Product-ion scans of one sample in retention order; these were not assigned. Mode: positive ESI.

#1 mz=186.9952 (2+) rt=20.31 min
m/e	int (%)
83.0855	3.89
88.0216	14.44
98.9841	2.04
104.9924	100.00

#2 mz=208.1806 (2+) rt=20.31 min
m/e	int (%)
70.0652	1.24
91.6223	1.21
106.0239	2.62
120.0808	1.63
139.1230	4.02
148.9352	1.63
148.9861	1.78
165.1386	100.00
208.1807	11.52

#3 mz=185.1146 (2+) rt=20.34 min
m/e	int (%)
53.0646	0.96
57.4516	0.88
60.0810	9.64
61.0844	10.08
69.2230	0.91
71.8146	0.87
80.9398	0.84
86.0964	2.50
87.0998	83.21
90.1899	1.20
91.6209	1.06
91.6235	1.38
93.6070	0.96
98.9842	1.80
105.1104	1.90
107.9948	0.90
108.5081	0.95
124.9999	38.23
126.0032	20.75
129.0182	1.59
141.1386	4.26
142.8069	0.94
169.4503	1.05
185.1148	100.00
187.5509	1.06
198.5994	1.03

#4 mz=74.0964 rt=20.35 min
m/e	int (%)
56.0498	0.61
74.0964	100.00

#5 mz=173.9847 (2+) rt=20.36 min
m/e	int (%)
70.0652	1.81
70.9579	15.04
72.0807	1.06
72.9371	5.91
88.9685	6.93
90.9477	5.55
111.9844	49.27
113.9637	1.41
114.9476	1.81
129.1020	1.15
129.9951	27.47
131.9743	100.00
132.0810	3.45
132.9583	72.95
148.0052	1.78
149.9848	61.33
150.9689	99.76
155.9742	44.70
167.9951	1.07
168.9794	3.05
173.9848	39.97
191.9955	7.65

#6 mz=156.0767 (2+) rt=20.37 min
m/e	int (%)
55.9347	1.38
58.0654	3.34
70.9579	33.50
72.9371	7.96
83.0604	2.11
88.9684	8.48
90.9477	5.43
95.0604	4.61
110.0713	75.63
111.9844	37.65
113.9638	1.70
114.9475	2.59
129.9951	7.86
132.9583	100.00
150.9689	89.55
156.0768	14.93
168.9793	2.05
173.9848	4.73

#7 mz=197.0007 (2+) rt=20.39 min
m/e	int (%)
70.9579	14.16
72.9370	2.96
88.9683	4.99
90.9475	2.81
96.9609	1.53
111.9844	70.26
113.9637	3.85
114.9474	3.68
129.9950	24.10
131.9742	1.50
132.9582	66.31
149.9718	1.48
150.9688	100.00
155.9742	86.62
168.9793	2.98
173.9848	75.34

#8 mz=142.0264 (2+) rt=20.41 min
m/e	int (%)
55.0546	40.92
57.0702	100.00
60.0446	17.80
69.0700	3.54
69.9610	1.77
70.0651	2.42
72.0808	2.18
83.0855	12.25
96.0807	2.39
97.0648	23.88
98.0964	3.87
98.4143	1.57
101.0084	2.26
101.0961	8.33
114.0913	1.94
115.7026	1.45
116.9720	2.27
117.5113	1.37
118.9674	16.64
119.0189	19.31
125.1075	2.08
127.9952	1.68
131.9613	1.91
137.0295	3.44
142.0264	9.35
149.9721	2.30
153.2542	1.48
160.0453	3.36

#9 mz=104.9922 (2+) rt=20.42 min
m/e	int (%)
53.4981	33.65
55.3556	28.73
55.4084	33.36
59.8490	33.20
61.0286	51.14
63.1150	37.39
65.3027	36.49
74.2261	38.80
78.9552	38.48
84.2456	39.17
85.5147	38.69
87.0441	100.00
91.6221	66.99
95.0490	60.94
109.1834	43.82
116.6868	43.84
117.2520	38.42
120.6761	42.45
121.6710	39.35

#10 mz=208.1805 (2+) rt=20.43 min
m/e	int (%)
70.0652	1.66
120.0808	1.46
139.1230	3.52
148.9859	1.55
165.1387	100.00
208.1808	11.78

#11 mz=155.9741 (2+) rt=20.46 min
m/e	int (%)
55.9346	1.37
58.0654	1.54
70.9579	30.98
72.9371	9.05
82.0525	1.02
83.0603	1.72
88.9684	5.72
90.9477	2.88
93.0448	1.17
95.0603	4.61
110.0712	80.13
111.9844	34.94
113.9636	1.29
114.9476	2.57
129.9950	6.98
132.9582	100.00
150.9688	68.60
155.9742	9.14
168.9793	1.21
173.9848	4.59

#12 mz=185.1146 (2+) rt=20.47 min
m/e	int (%)
60.0810	10.05
61.0780	1.43
61.0844	11.37
72.0763	1.58
72.0808	1.59
86.0964	2.76
87.0998	100.00
98.9841	3.43
105.1103	2.75
124.9999	46.10
126.0032	24.69
141.1385	3.10
185.1148	28.28

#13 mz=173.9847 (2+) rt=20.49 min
m/e	int (%)
70.9579	18.48
72.9371	5.93
88.9684	6.36
90.9477	5.57
111.9844	47.80
113.9636	3.70
114.9476	2.83
129.9950	27.91
131.9743	100.00
132.0809	2.51
132.9583	80.47
148.0054	2.55
149.9848	57.62
150.9689	96.68
155.9742	48.32
168.9794	3.19
173.9848	41.31
191.9954	6.81

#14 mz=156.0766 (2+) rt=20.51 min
m/e	int (%)
55.9346	1.52
70.9579	32.79
72.9371	8.80
83.0604	1.16
88.9684	5.79
90.9477	3.73
95.0603	2.78
110.0713	51.71
111.9844	35.11
114.9476	2.70
129.9951	5.99
132.9583	100.00
150.9689	62.50
156.0768	10.41
173.9848	4.47

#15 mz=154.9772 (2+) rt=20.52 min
m/e	int (%)
54.9378	1.22
59.0606	2.32
67.0543	5.90
69.9610	9.59
71.9403	2.64
72.9371	4.23
81.0699	1.50
90.9477	4.42
95.0855	1.23
97.0648	2.32
109.1012	3.25
110.9874	2.02
113.9506	3.22
113.9637	10.21
131.9614	79.98
137.1073	1.07
149.9720	100.00
154.9773	4.50
167.9826	6.51
172.9877	2.37

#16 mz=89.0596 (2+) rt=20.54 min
m/e	int (%)
50.4882	2.07
55.6737	2.26
56.5897	2.29
60.0638	2.67
64.7741	2.31
66.1151	2.53
71.4594	2.52
72.0444	11.49
72.0807	6.08
79.5480	2.59
81.4467	2.77
82.2371	2.84
83.6206	2.82
87.0040	11.24
89.0597	100.00
97.7500	2.96
99.0358	2.66

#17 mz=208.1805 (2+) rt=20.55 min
m/e	int (%)
70.0652	1.45
120.0808	1.59
139.1230	3.89
148.9859	1.14
165.1386	100.00
208.1807	12.01

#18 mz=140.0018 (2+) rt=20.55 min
m/e	int (%)
56.9651	12.57
57.9351	1.40
74.0964	4.85
98.9753	100.00
114.0889	1.44
116.9719	11.26
116.9859	80.08
134.9964	39.18
153.0069	4.36

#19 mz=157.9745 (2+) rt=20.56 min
m/e	int (%)
56.9651	2.52
57.9351	7.14
70.0652	1.28
72.0808	3.10
75.9453	4.12
84.0807	1.34
89.1073	1.28
93.9559	5.78
98.0963	1.04
98.9753	35.82
110.0712	1.47
116.9719	100.00
116.9859	28.64
126.9675	1.22
131.9954	8.86
134.9585	9.39
134.9965	14.93
152.9691	37.52
153.0073	1.85
157.9743	1.51
170.9798	5.51
175.9852	5.04

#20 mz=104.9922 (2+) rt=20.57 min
m/e	int (%)
51.9115	10.85
52.0535	16.57
54.4170	12.69
60.2585	13.70
66.3244	13.99
82.3696	13.26
84.2242	23.13
87.0440	100.00
95.0491	25.80
99.5807	16.78
113.1567	14.48

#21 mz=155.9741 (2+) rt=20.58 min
m/e	int (%)
55.9346	1.21
58.0654	1.18
70.9579	31.03
72.9371	8.06
83.0603	1.46
88.9684	4.53
90.9477	2.67
95.0604	2.55
110.0713	54.35
111.9844	33.69
114.9475	2.39
129.9950	4.88
132.9583	100.00
150.9689	53.42
155.9742	7.21
173.9848	3.65

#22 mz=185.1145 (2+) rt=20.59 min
m/e	int (%)
60.0810	10.04
61.0844	12.04
71.0729	1.01
72.0762	2.09
86.0964	3.07
87.0998	100.00
98.9841	2.78
105.1104	3.39
124.9998	46.14
126.0031	26.28
141.1386	2.96
185.1147	20.79

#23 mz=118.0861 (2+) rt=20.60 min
m/e	int (%)
55.0545	0.77
58.0654	6.95
59.0732	7.03
72.0808	1.65
83.1920	0.52
100.1120	1.04
118.0862	100.00

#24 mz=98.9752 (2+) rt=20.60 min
m/e	int (%)
56.9651	100.00
87.0042	1.90
98.9753	52.25
116.9859	43.58

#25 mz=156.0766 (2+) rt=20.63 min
m/e	int (%)
55.9346	1.11
58.0654	1.63
70.9579	31.25
72.9371	8.39
83.0603	1.64
88.9684	5.48
90.9477	3.94
95.0603	3.31
110.0713	56.49
111.9844	35.11
114.9476	2.36
129.9950	5.75
132.9583	100.00
150.9688	61.04
156.0768	11.53
173.9848	4.34

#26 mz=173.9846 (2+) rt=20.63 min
m/e	int (%)
70.9579	14.37
72.9371	5.78
88.9684	6.62
90.9476	4.84
111.9844	43.99
113.9636	3.07
114.9477	2.20
129.9950	25.32
131.9742	100.00
132.0809	1.74
132.9583	74.76
148.0057	2.76
149.9848	51.37
150.9688	87.74
155.9742	43.63
168.9796	1.57
173.9848	37.30
191.9953	6.72

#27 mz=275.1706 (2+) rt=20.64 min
m/e	int (%)
57.0702	1.10
71.0856	1.39
84.0444	2.03
84.0807	100.00
101.0709	2.30
101.1073	11.00
102.0913	1.14
112.0756	1.47
129.0658	1.21
129.1022	23.84
130.0499	5.97
130.0863	1.98
147.0764	9.95
147.1127	2.57
239.1499	1.17
240.1339	1.69
241.1179	1.22
257.1603	1.61
258.1444	5.29
275.1710	3.30

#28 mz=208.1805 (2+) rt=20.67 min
m/e	int (%)
70.0652	1.59
120.0807	2.01
139.1230	4.65
165.1387	100.00
208.1808	12.46

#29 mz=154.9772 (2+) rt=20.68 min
m/e	int (%)
55.0545	1.30
59.0606	4.54
67.0543	10.88
69.9611	10.13
70.0651	1.30
71.9401	1.27
72.0807	1.92
72.9371	2.63
81.0698	2.52
90.9477	1.18
95.0854	2.19
97.0648	3.26
109.0648	2.16
109.1012	6.62
110.9875	1.22
112.0756	1.33
113.9510	3.90
113.9637	5.36
127.0752	1.04
131.9614	92.48
137.1075	1.02
149.9720	100.00
154.9774	3.92
167.9825	5.09
172.9880	3.55

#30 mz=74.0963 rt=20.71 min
m/e	int (%)
56.0498	0.63
74.0964	100.00

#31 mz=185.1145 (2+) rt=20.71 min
m/e	int (%)
60.0810	9.99
61.0844	13.20
72.0763	1.79
72.0809	1.78
86.0963	3.53
87.0998	100.00
98.9842	3.31
105.1103	2.39
124.9999	47.12
126.0032	28.72
141.1387	3.14
185.1148	22.55

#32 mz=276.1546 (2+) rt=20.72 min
m/e	int (%)
70.0652	1.73
84.0444	9.61
84.0808	100.00
85.0841	17.44
101.1074	3.82
102.1107	1.87
129.1022	9.45
130.0499	11.67
130.0863	56.74
147.0764	2.06
147.1128	23.38
148.0798	1.65
149.1072	1.65
167.1179	17.00
171.9995	1.56
175.1192	1.44
213.1233	12.62
214.1075	1.40
258.1440	1.62
259.1285	9.13
259.1490	1.38

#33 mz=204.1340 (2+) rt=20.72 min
m/e	int (%)
84.0444	2.55
84.0808	100.00
101.1073	2.13
126.0550	3.60
129.1022	8.25
138.0550	2.87
144.0655	1.17
159.0918	1.34
170.0810	1.16
187.1077	13.99
204.1350	6.06

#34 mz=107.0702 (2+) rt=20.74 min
m/e	int (%)
51.5429	2.34
59.2127	2.36
61.3195	2.37
61.8262	2.68
63.0442	5.42
64.1939	2.64
65.7818	2.39
66.6421	2.57
69.8554	2.59
79.0545	2.96
85.3073	2.66
89.0597	100.00
99.7265	2.66
103.0466	3.17
105.0703	2.71
107.0701	3.39

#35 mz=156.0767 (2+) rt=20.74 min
m/e	int (%)
58.0654	1.45
70.9579	10.57
72.9371	3.48
82.0525	1.03
83.0603	3.20
88.9684	2.38
90.9477	1.28
93.0447	1.63
95.0604	6.02
110.0713	100.00
111.9844	11.44
114.9474	1.05
129.9951	2.12
132.9583	30.57
150.9689	25.00
156.0768	19.24
173.9848	1.58

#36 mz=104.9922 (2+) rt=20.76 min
m/e	int (%)
50.6162	7.26
54.5951	7.87
57.0676	7.93
59.9247	7.71
61.0284	12.23
62.6905	9.25
63.6019	8.79
64.4514	7.76
64.5197	7.99
67.4360	7.78
73.4489	9.26
79.6969	8.69
80.5478	9.82
81.0626	9.81
82.1770	9.48
85.9838	8.58
86.1812	9.07
87.0441	60.35
89.1580	9.35
91.6223	100.00
95.0492	41.77
115.1350	11.25
117.2394	9.31
122.0328	9.75
123.0181	10.43

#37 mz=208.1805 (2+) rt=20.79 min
m/e	int (%)
70.0652	1.68
120.0808	1.47
139.1230	5.06
165.1386	100.00
208.1807	12.89

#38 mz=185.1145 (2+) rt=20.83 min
m/e	int (%)
60.0810	9.93
61.0844	14.09
70.0651	1.05
72.0763	2.46
72.0809	1.92
86.0964	3.00
87.0998	100.00
98.9841	3.95
105.1103	2.68
124.9998	44.22
126.0032	28.83
141.1386	3.57
185.1148	22.66

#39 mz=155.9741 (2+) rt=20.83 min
m/e	int (%)
58.0654	1.26
70.9579	10.57
72.9371	3.02
82.0525	1.26
83.0603	3.01
88.9684	2.34
90.9476	1.52
93.0447	1.50
95.0603	6.76
110.0713	100.00
111.9844	11.82
129.9950	2.35
132.9582	31.59
150.9688	24.50
155.9742	2.84
173.9846	1.71

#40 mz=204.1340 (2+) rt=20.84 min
m/e	int (%)
61.0286	1.21
84.0444	6.42
84.0807	100.00
101.1074	1.66
126.0549	8.67
129.1022	8.41
138.0549	6.20
144.0656	2.58
159.0916	1.58
187.1077	13.99
204.1351	5.55

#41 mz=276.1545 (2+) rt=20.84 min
m/e	int (%)
70.0651	2.87
84.0444	8.23
84.0808	100.00
85.0841	9.63
86.0964	1.27
101.1073	1.91
129.1022	8.29
130.0499	14.39
130.0863	76.42
147.1128	28.32
167.1178	20.10
171.9996	2.85
175.1191	2.46
213.1233	14.65
214.1074	1.56
258.1446	2.46
259.1284	10.55
259.1478	1.62

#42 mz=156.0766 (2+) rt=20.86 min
m/e	int (%)
70.9579	8.34
72.9371	2.17
82.0525	1.04
83.0603	3.04
88.9684	1.97
90.9476	1.09
93.0447	1.38
95.0603	5.95
110.0713	100.00
111.9844	9.09
129.9950	1.78
132.9582	25.98
150.9688	19.43
156.0767	18.74
173.9848	1.58

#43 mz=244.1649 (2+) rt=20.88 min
m/e	int (%)
70.0652	6.73
84.0808	100.00
91.6219	1.36
101.1073	12.40
116.0706	9.37
129.1022	9.38
130.0863	3.11
147.1128	7.98
209.1284	4.90
226.1549	2.15
227.1388	3.90
244.1653	6.20

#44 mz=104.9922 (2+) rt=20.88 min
m/e	int (%)
59.0636	14.71
61.0287	16.24
69.7896	16.24
71.7658	16.50
75.3999	18.05
75.6634	19.71
76.3222	15.36
79.0542	26.54
87.0440	100.00
88.7399	15.52
91.8257	17.70
95.0491	38.13
95.5931	15.69
101.1948	14.68
103.0541	15.64
110.2775	14.90
110.7028	16.50
116.0925	16.59

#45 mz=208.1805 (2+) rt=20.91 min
m/e	int (%)
70.0652	2.09
120.0808	1.58
124.1119	1.13
137.1073	1.50
139.1230	6.42
165.1386	100.00
208.1807	14.65

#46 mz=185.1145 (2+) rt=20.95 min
m/e	int (%)
60.0810	9.83
61.0844	12.50
70.0652	1.47
72.0764	1.64
72.0807	2.50
86.0964	3.59
87.0998	100.00
98.9841	2.63
105.1104	3.25
124.9999	46.88
126.0031	23.87
141.1387	5.66
185.1148	30.00

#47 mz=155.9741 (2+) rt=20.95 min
m/e	int (%)
58.0654	1.05
70.9579	8.90
72.9371	2.43
83.0603	2.76
88.9684	2.41
93.0447	1.49
95.0603	7.05
110.0713	100.00
111.9844	10.08
129.9950	1.74
132.9583	29.08
150.9688	21.67
155.9743	2.88
173.9849	1.36

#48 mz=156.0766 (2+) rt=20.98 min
m/e	int (%)
58.0654	1.08
70.9579	9.23
72.9371	2.43
82.0524	1.03
83.0603	2.85
88.9684	2.39
90.9476	1.42
93.0447	1.43
95.0603	5.86
110.0713	100.00
111.9844	10.06
129.9951	2.13
132.9582	27.54
150.9688	22.84
156.0767	18.62
173.9848	1.72

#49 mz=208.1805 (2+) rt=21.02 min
m/e	int (%)
70.0652	2.61
96.0807	1.42
120.0808	1.43
137.1073	1.08
139.1230	6.43
165.1386	100.00
208.1808	17.05

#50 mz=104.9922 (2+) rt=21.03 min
m/e	int (%)
50.5352	17.38
53.7124	18.49
56.6644	21.44
57.4058	22.15
58.9951	35.54
59.0491	24.36
59.4836	17.79
61.0286	38.95
65.0250	21.28
79.0153	20.90
80.0108	25.73
82.0490	20.22
85.4507	22.62
87.0442	100.00
88.0760	22.53
93.1995	24.38
95.0492	29.84
96.6263	22.19
108.3833	22.53
122.1805	22.94
122.6735	25.44
122.9373	28.57

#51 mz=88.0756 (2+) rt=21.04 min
m/e	int (%)
53.0389	1.25
56.0497	1.88
60.0446	2.42
68.0496	0.64
70.0652	30.88
71.0491	1.61
72.9981	4.17
88.0757	100.00

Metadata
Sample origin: Mus musculus
Mass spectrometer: Thermo Exactive Plus Orbitrap
Genotype: wild type
Material: bone marrow-derived macrophages
Treatment: LPS
Method: HILIC, positive mode
Time: 9 h
This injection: chromatography: HILIC; XBridge BEH Amide (150 x 2.1mm, 2.5um)
Project: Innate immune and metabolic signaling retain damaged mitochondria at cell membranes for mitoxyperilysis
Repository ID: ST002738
